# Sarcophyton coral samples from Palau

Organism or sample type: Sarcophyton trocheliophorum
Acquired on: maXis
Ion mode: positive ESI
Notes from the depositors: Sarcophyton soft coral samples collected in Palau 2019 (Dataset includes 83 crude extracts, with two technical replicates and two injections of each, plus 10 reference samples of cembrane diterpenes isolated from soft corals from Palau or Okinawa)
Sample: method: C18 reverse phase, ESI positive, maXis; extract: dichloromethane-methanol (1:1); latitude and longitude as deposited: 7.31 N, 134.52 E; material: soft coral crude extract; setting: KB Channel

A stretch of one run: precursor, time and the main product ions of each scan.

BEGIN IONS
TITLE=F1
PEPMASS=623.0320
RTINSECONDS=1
289.9296 5
331.9430 9
351.9511 7
353.9465 4
393.9635 18
413.9701 11
415.9675 12
455.9824 16
457.9784 5
475.9906 16
477.9850 31
478.9843 4
540.0038 82
541.0063 9
558.0155 27
623.0319 100
END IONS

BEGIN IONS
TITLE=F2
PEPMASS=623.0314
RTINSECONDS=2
269.9225 4
289.9301 6
291.9264 4
331.9434 10
351.9503 7
353.9468 4
373.9565 4
393.9630 18
395.9579 4
413.9706 12
415.9654 11
455.9833 16
457.9783 6
475.9893 19
477.9856 32
540.0037 82
541.0075 9
558.0151 28
623.0320 100
END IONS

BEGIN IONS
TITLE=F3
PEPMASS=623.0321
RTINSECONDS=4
289.9310 6
290.9143 4
331.9437 9
351.9510 7
353.9459 4
373.9561 4
393.9634 18
413.9699 10
415.9655 11
455.9823 16
457.9785 5
475.9896 16
477.9849 31
478.9801 4
540.0039 84
541.0072 10
558.0147 26
623.0316 100
END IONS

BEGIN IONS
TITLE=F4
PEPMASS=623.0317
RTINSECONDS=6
289.9304 6
290.9156 4
329.9479 4
331.9439 10
333.9398 4
351.9510 8
353.9471 4
373.9570 4
393.9635 20
413.9700 12
415.9667 12
455.9824 18
457.9802 6
475.9894 19
477.9849 35
540.0043 85
541.0068 10
558.0151 27
623.0323 100
END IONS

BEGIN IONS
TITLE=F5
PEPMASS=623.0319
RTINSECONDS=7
269.9235 4
289.9308 6
290.9144 4
291.9263 4
331.9438 9
333.9400 4
351.9506 7
353.9472 4
393.9633 17
413.9698 10
415.9657 11
455.9828 15
457.9790 6
475.9890 17
477.9846 30
478.9845 4
540.0038 81
541.0068 9
558.0151 27
623.0317 100
END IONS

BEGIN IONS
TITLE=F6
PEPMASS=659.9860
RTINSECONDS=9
325.1990 6
327.2190 11
339.1477 4
339.1846 44
340.1857 17
341.1992 100
342.2021 34
343.2137 36
344.2170 8
345.1602 4
345.2285 15
355.1827 4
355.2141 15
356.2224 9
357.1948 16
358.2002 5
359.2101 5
417.0056 3
439.4090 4
470.8209 4
592.9515 3
602.0134 4
622.0255 5
END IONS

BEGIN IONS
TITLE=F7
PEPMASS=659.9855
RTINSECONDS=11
325.2048 4
327.2181 3
339.1840 36
340.1895 14
341.1984 100
342.2031 16
343.1783 4
343.2128 13
344.2182 3
345.2376 4
355.1724 5
355.2146 14
356.2208 2
357.1926 14
359.1845 4
359.2166 7
361.2197 3
431.0396 3
602.0193 6
622.0359 4
END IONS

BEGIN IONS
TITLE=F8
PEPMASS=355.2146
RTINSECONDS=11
93.0358 5
121.0738 5
191.0481 7
197.1146 6
214.9002 5
230.1230 6
326.1217 6
331.2103 5
339.1891 5
355.2152 100
END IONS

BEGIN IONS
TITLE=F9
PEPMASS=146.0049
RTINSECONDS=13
58.0294 4
60.9098 4
61.9136 4
62.9120 8
84.0453 7
87.0104 7
88.0435 4
99.9485 5
99.9940 4
100.9949 5
101.0136 5
101.9455 11
102.0607 22
102.8708 4
104.8700 4
118.0117 4
118.9612 5
121.9590 5
128.0431 20
129.0504 14
135.9749 5
138.9681 4
144.0759 100
END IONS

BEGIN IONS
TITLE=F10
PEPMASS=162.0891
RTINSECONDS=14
58.0283 1
60.0433 1
60.9911 1
84.9957 3
86.0270 1
98.0648 1
101.0284 1
102.0605 17
103.0077 3
103.0652 1
114.0633 1
115.0330 1
116.0780 10
117.0815 1
119.9606 1
128.0781 1
130.0588 1
160.0727 4
162.0892 100
END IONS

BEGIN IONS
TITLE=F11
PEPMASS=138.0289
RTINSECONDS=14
65.0021 4
77.9995 21
79.0071 7
80.0140 3
92.0174 39
93.0246 16
94.0333 59
95.0370 4
96.0127 12
97.0447 1
110.0305 11
111.0334 1
125.0188 2
136.0139 3
138.0291 100
END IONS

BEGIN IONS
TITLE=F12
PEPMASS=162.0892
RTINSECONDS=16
58.0283 2
60.0386 1
60.9909 1
81.9766 1
84.0452 1
84.9943 3
86.0279 1
98.0635 1
99.9928 1
101.0292 2
102.0607 21
103.0086 5
103.0641 1
114.0276 1
114.0621 1
115.0345 1
116.0785 12
117.0784 1
118.0043 1
128.0805 1
130.0601 1
137.9731 1
160.0729 4
160.1017 1
162.0893 100
END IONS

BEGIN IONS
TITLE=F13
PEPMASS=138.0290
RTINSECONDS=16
65.0023 3
77.9994 21
79.0069 12
80.0142 3
92.0176 31
93.0246 22
94.0332 62
95.0373 5
96.0132 13
97.0441 2
110.0310 11
111.0335 2
119.0070 2
125.0183 2
136.0133 2
138.0293 100
END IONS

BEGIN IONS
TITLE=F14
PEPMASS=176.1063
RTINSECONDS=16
75.0085 3
82.0322 7
83.0395 5
84.0471 5
84.9951 9
98.0354 2
98.0654 6
102.0247 3
102.0588 4
114.0623 32
117.0250 3
127.0352 12
128.0799 25
134.9772 2
142.0600 7
152.9920 6
173.9988 5
174.0906 100
176.1054 27
END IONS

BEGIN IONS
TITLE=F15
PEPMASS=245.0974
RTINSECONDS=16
109.9792 4
110.0306 5
123.0382 3
126.0276 3
127.9923 4
136.0381 4
137.0443 37
138.0297 5
138.0512 9
149.0446 3
150.0539 24
151.0619 12
153.0424 5
155.0341 2
155.0576 6
163.0632 6
166.0510 6
168.0678 6
169.0690 2
170.0580 3
183.0549 5
184.0633 31
185.0688 7
186.0789 100
187.0833 6
194.0487 4
197.0741 5
198.0596 4
199.0541 4
199.0863 7
209.0726 13
216.9196 2
227.0855 3
230.0725 33
231.0757 3
245.0966 52
END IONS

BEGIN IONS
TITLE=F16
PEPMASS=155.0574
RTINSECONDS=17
68.0129 4
95.0288 20
109.0464 100
110.0536 67
111.0604 9
137.0443 10
155.0575 45
END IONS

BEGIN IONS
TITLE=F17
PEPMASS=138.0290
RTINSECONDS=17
65.0026 4
67.0175 2
77.9997 18
79.0057 7
80.0137 2
82.0045 1
82.0195 1
91.9930 1
92.0173 33
93.0251 18
94.0331 52
95.0371 4
96.0127 13
96.0418 1
97.0140 1
105.9977 1
109.0083 2
110.0066 3
110.0306 15
111.0360 1
117.9619 1
119.0077 4
119.9885 1
120.0150 3
123.0250 1
125.0215 3
136.0121 5
138.0290 100
END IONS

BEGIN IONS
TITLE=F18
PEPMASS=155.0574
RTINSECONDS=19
68.0133 4
95.0280 17
109.0462 100
110.0538 59
111.0613 8
137.0449 8
155.0573 37
END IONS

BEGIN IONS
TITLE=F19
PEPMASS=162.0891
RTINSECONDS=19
60.0428 2
60.9918 2
84.9953 3
91.0229 4
102.0612 18
103.0226 3
113.9343 2
115.0258 4
116.0241 2
116.0779 13
117.0404 11
117.0817 3
130.0600 2
141.0079 2
143.0479 16
144.0545 29
145.0552 2
160.0742 3
162.0885 100
END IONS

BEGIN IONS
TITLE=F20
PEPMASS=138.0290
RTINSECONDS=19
65.0005 4
65.9986 2
77.9989 17
79.0056 5
82.0103 1
92.0174 26
93.0249 14
94.0328 44
95.0372 7
96.0138 14
110.0033 2
110.0304 11
111.0021 2
123.0261 2
125.0214 2
127.9948 2
136.0123 2
138.0292 100
END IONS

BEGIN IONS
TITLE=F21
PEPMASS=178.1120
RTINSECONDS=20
72.0456 3
84.9230 4
91.0198 9
107.0478 4
118.0338 3
120.0531 5
121.0577 4
128.0370 4
133.0247 4
135.0639 9
143.0619 4
151.0050 3
159.0678 3
160.0614 4
172.9696 4
176.1063 11
178.1120 100
END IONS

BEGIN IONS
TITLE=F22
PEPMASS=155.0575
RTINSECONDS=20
68.0122 4
95.0288 23
109.0464 100
110.0539 58
111.0591 7
137.0443 10
155.0571 37
END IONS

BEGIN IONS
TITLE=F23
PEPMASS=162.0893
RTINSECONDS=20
84.9041 3
100.9937 3
102.0603 18
115.0283 4
116.0247 3
116.0798 16
117.0381 3
119.0540 3
130.0577 3
144.0540 5
153.0446 3
160.0731 5
162.0887 100
END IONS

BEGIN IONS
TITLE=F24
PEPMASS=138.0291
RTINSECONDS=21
65.0013 7
66.0028 3
67.0176 2
77.9997 28
79.0064 13
81.0123 3
92.0170 46
93.0240 19
94.0334 66
96.0124 15
101.9879 2
109.0104 2
110.0302 12
111.0351 3
120.0505 2
121.0616 3
138.0288 100
END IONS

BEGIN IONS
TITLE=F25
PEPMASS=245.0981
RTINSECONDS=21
84.0115 10
86.0628 5
110.0311 5
111.0394 5
114.0367 8
114.0976 18
127.0320 5
129.0525 4
137.0446 25
138.0308 8
138.0519 8
139.0355 4
144.0570 4
150.0537 22
151.0625 8
153.0403 5
155.0593 8
167.0349 4
168.0663 6
168.1170 6
169.0483 4
169.0762 4
181.0738 4
183.0568 5
184.0646 23
185.0673 7
186.0787 100
187.0829 14
194.0524 5
197.0748 8
199.0881 4
209.0754 13
210.1435 6
214.1608 21
230.0722 26
245.0972 50
END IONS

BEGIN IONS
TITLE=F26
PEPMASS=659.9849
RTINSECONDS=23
206.0271 4
233.0605 3
297.0208 3
341.1985 5
342.2117 3
448.2638 3
474.4128 3
519.8704 3
657.3685 100
658.3734 40
END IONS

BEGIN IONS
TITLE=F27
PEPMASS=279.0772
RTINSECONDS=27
65.0022 2
80.0157 3
92.0174 30
93.0230 4
95.0279 5
107.0306 2
108.0146 64
109.0182 3
110.0304 3
122.0432 8
123.0509 3
124.0592 100
125.0441 3
125.0620 6
155.9874 44
156.9899 3
186.0121 34
187.0161 2
204.0244 47
205.0266 2
213.0950 20
279.0775 12
END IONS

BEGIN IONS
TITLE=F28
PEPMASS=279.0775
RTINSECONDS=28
65.0028 4
92.0173 36
93.0226 3
95.0293 6
107.0293 3
107.0540 2
108.0147 59
109.0182 4
110.0305 2
122.0438 5
123.0499 4
124.0592 100
125.0445 3
125.0620 8
155.9874 40
157.9860 2
186.0124 31
204.0243 54
205.0242 3
213.0944 17
214.0977 2
279.0762 11
END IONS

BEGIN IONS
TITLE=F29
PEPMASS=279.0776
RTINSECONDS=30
80.0161 13
83.0513 4
84.9248 7
91.0210 6
92.0182 36
95.0281 8
95.0550 7
97.0335 6
105.0388 6
108.0150 57
110.0306 5
119.0596 8
121.0734 5
122.0445 10
123.0523 4
124.0597 100
125.0631 8
128.0358 7
129.0440 6
133.0730 9
135.0549 7
141.0413 6
145.0760 5
147.0897 10
149.0703 6
155.9869 45
157.0797 6
159.0571 4
159.0924 11
161.0740 5
186.0118 30
204.0256 47
205.0269 6
213.0952 18
230.9411 4
279.0766 11
END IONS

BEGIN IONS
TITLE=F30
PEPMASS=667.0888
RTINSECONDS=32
315.1429 3
349.1404 4
350.1524 3
353.1617 3
355.2141 11
391.2042 4
558.0181 5
581.1827 3
622.0297 100
623.0385 18
END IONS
